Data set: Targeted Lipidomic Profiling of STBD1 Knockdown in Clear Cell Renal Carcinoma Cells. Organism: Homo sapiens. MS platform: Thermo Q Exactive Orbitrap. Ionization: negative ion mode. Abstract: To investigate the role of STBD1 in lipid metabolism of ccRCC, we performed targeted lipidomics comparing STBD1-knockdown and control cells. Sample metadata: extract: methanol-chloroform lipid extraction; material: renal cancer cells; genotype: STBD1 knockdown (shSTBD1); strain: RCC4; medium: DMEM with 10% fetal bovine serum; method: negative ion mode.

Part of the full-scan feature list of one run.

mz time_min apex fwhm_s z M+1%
238.931 0.79 1.1e6 5 - -
289.068 0.79 8.3e5 6 - -
403.047 0.79 8.1e5 5 - -
333.093 0.79 7.6e5 5 1 16
225.061 0.79 6.2e5 5 - -
248.054 0.79 6.0e5 5 - -
229.155 0.79 3.5e5 6 - -
367.105 0.79 3.3e5 6 - -
203.020 0.79 3.1e5 5 - -
243.171 0.79 2.1e5 6 - -
242.080 0.79 2.0e5 8 - -
214.048 0.79 1.9e5 8 - -
277.074 0.81 1.9e6 6 - -
213.049 0.81 7.1e5 6 - -
520.910 0.81 6.5e5 5 - -
201.038 0.81 5.0e5 5 - -
276.077 0.81 4.4e5 6 - -
588.898 0.81 4.4e5 5 - -
236.015 0.81 3.5e5 5 - -
292.987 0.81 2.4e5 5 - -
401.079 0.81 2.3e5 6 - -
360.974 0.81 2.3e5 5 - -
302.101 0.81 2.1e5 8 - -
270.989 0.84 4.0e5 6 - -
343.140 0.84 3.5e5 6 - -
226.963 0.84 3.2e5 6 - -
242.047 0.84 1.9e5 5 - -
243.968 0.86 1.4e6 8 - -
420.251 0.95 1.3e6 8 1 23
534.228 0.95 1.2e6 8 1 39
242.176 0.95 4.5e5 10 1 11
568.141 0.95 2.1e5 8 1 44
265.148 0.97 2.2e6 10 1 12
513.123 0.97 1.2e6 8 1 35
374.245 0.97 7.7e5 6 1 30
835.389 0.97 5.3e5 6 1 50
459.203 0.97 4.4e5 8 1 30
356.915 1.00 1.8e6 14 1 22
309.171 1.00 3.0e5 6 1 19
293.176 1.02 4.8e6 6 1 18
236.105 1.02 9.1e5 6 1 14
221.154 1.02 5.4e5 6 - -
238.815 1.02 1.8e5 14 - -
239.129 1.05 5.5e5 6 1 13
393.102 1.05 2.7e5 8 1 25
340.941 1.08 9.8e5 23 1 24
222.841 1.08 2.2e5 26 - -
200.859 1.13 1.4e6 29 - -
201.859 1.13 3.6e5 29 1 5
666.060 1.16 5.3e5 11 1 47
258.901 1.21 5.1e5 31 - -
500.279 1.43 2.8e5 10 1 27
540.331 1.81 5.8e5 11 1 26
566.347 1.81 4.4e5 16 1 31
573.391 1.86 9.4e6 10 1 31
572.385 1.86 6.2e5 10 - -
641.378 1.86 5.1e5 10 1 32
513.369 1.86 3.7e5 11 1 25
709.366 1.86 2.2e5 11 1 32
478.294 1.89 4.1e5 14 1 28
599.321 1.89 2.9e5 13 1 34
485.338 1.94 2.6e6 10 1 24
436.284 2.14 6.4e5 12 1 23
568.363 2.52 4.7e5 11 1 29
480.310 2.65 3.9e5 11 1 26
464.315 3.07 4.6e5 12 1 24
396.218 3.46 2.0e5 12 1 24
465.305 3.50 3.1e5 13 1 30
355.159 3.91 1.4e6 11 1 16
400.156 3.91 3.1e5 11 1 28
374.132 3.91 2.5e5 11 1 20
384.161 3.91 2.4e5 12 1 26
293.176 3.91 2.4e5 22 1 19
610.391 3.91 2.1e5 8 1 45
356.160 3.91 1.9e5 11 - -
381.174 4.07 6.0e5 11 1 23
426.172 4.07 2.2e5 11 1 26
865.503 5.39 4.5e5 19 - -
866.507 5.47 2.5e5 19 - -
293.176 5.58 3.7e5 11 1 18
316.948 5.58 2.9e5 13 1 6
402.164 5.58 2.7e5 8 1 28
452.923 5.58 2.3e5 13 1 10
384.936 5.58 2.2e5 14 1 7
378.919 5.58 2.1e5 13 1 8
666.454 5.58 1.9e5 8 1 46
520.911 5.58 1.8e5 13 1 9
383.190 5.60 1.6e6 8 1 23
248.960 5.60 2.2e5 14 1 6
428.188 5.60 2.0e5 9 1 32
505.333 5.84 2.3e5 8 1 41
793.503 6.43 3.3e5 21 1 49
1354.785 6.56 1.3e6 8 1 76
1422.773 6.56 2.7e5 8 1 81
819.519 6.58 1.8e6 19 1 52
887.506 6.58 2.1e5 21 1 50
1151.706 6.69 1.4e6 8 1 67
1219.693 6.69 3.7e5 8 1 60
745.503 6.75 2.0e5 24 1 46
719.535 6.83 7.3e5 10 1 41
907.535 6.94 3.3e5 10 1 52
1356.800 6.96 2.7e5 6 1 68
722.498 6.99 1.2e6 10 1 38
745.551 7.05 1.1e6 10 1 45
813.538 7.05 1.9e5 10 1 44
526.448 7.07 5.7e5 8 1 53
516.419 7.07 5.0e5 8 1 43
1153.721 7.07 2.9e5 7 1 70
857.519 7.10 8.6e5 8 1 48
771.519 7.10 2.4e5 23 1 46
833.519 7.13 4.7e5 15 1 46
883.534 7.21 3.8e6 8 1 51
748.514 7.21 7.6e5 18 1 43
951.522 7.21 4.8e5 8 1 51
1019.509 7.21 2.9e5 8 1 62
909.550 7.26 4.2e5 8 1 54
706.503 7.26 3.3e5 8 1 43
716.532 7.29 7.3e5 8 1 45
721.551 7.32 2.3e5 10 1 39
742.548 7.48 5.7e5 6 1 45
733.551 7.48 4.6e5 11 1 40
732.519 7.48 2.5e5 6 1 36
883.535 7.51 8.1e5 8 1 50
821.535 7.51 3.0e5 23 1 55
828.563 7.53 2.1e6 8 1 45
896.550 7.53 2.9e5 8 1 49
721.503 7.53 2.3e5 8 - -
859.535 7.56 4.0e5 10 1 46
824.546 7.64 9.7e5 11 1 46
892.533 7.64 1.8e5 11 1 52
747.519 7.67 1.2e6 18 1 48
885.550 7.67 9.6e5 10 1 55
871.534 7.67 2.1e5 8 1 49
847.534 7.67 2.1e5 8 1 48
897.550 7.73 2.0e5 8 1 61
808.514 7.73 1.9e5 8 1 41
718.548 7.73 1.9e5 8 - -
753.542 7.75 7.4e5 11 1 45
762.531 7.75 2.5e5 15 - -
773.534 7.81 2.6e6 18 - -
800.545 7.81 4.9e5 23 1 49
841.521 7.81 3.1e5 19 1 59
1068.668 7.83 2.0e6 7 1 58
1136.656 7.83 4.8e5 7 1 62
1058.640 7.83 4.4e5 7 1 53
775.540 7.83 3.7e5 31 - -
737.592 7.86 4.5e5 6 1 43
727.563 7.86 2.8e5 6 1 40
740.547 7.89 1.4e7 8 1 42
808.535 7.89 1.7e6 8 1 41
876.521 7.89 7.7e5 8 1 40
944.509 7.89 3.5e5 10 1 50
1012.496 7.89 1.9e5 11 1 60
739.541 7.91 9.8e5 8 - -
730.547 7.91 6.9e5 7 1 38
736.492 7.91 6.7e5 8 1 41
720.519 7.91 4.3e5 7 - -
798.505 7.91 2.3e5 8 1 41
859.535 7.91 2.0e5 8 - -
909.550 7.94 2.5e6 6 1 56
762.573 7.94 3.1e5 6 1 57
977.539 7.94 2.5e5 8 - -
752.545 7.94 2.2e5 6 - -
810.522 7.99 2.4e5 5 1 21
788.547 7.99 1.8e5 18 1 55
762.507 8.02 1.7e6 8 1 47
830.495 8.02 2.4e5 10 1 62
912.567 8.02 1.8e5 11 1 29
850.561 8.08 9.9e5 11 1 50
883.541 8.08 7.0e5 7 1 45
903.523 8.08 3.6e5 10 1 48
951.528 8.08 2.7e5 8 1 60
747.566 8.10 1.2e7 10 1 44
906.616 8.10 4.3e6 6 1 51
815.554 8.10 1.9e6 10 1 44
974.603 8.10 8.3e5 6 1 43
293.176 8.10 7.5e5 184 - -
896.588 8.10 6.0e5 6 1 53
860.610 8.10 5.1e5 6 - -
687.544 8.10 4.1e5 10 1 47
805.525 8.10 2.1e5 10 1 38
835.535 8.13 7.1e6 11 1 49
774.537 8.13 1.6e6 11 - -
737.538 8.13 8.3e5 8 1 44
873.550 8.13 2.5e5 10 1 53
937.580 8.13 2.2e5 8 1 72
834.530 8.16 1.4e6 8 - -
799.551 8.16 8.0e5 6 - -
876.576 8.16 7.7e5 8 1 47
485.273 8.16 5.5e5 6 1 46
473.283 8.16 3.8e5 10 1 32
738.508 8.16 3.7e5 6 1 35
265.148 8.16 3.4e5 6 - -
505.351 8.16 2.9e5 6 - -
747.521 8.16 2.4e5 8 - -
674.513 8.16 2.3e5 8 - -
545.346 8.16 2.3e5 6 - -
530.270 8.16 2.2e5 6 - -
856.511 8.16 2.1e5 8 1 64
861.550 8.18 1.1e7 8 1 52
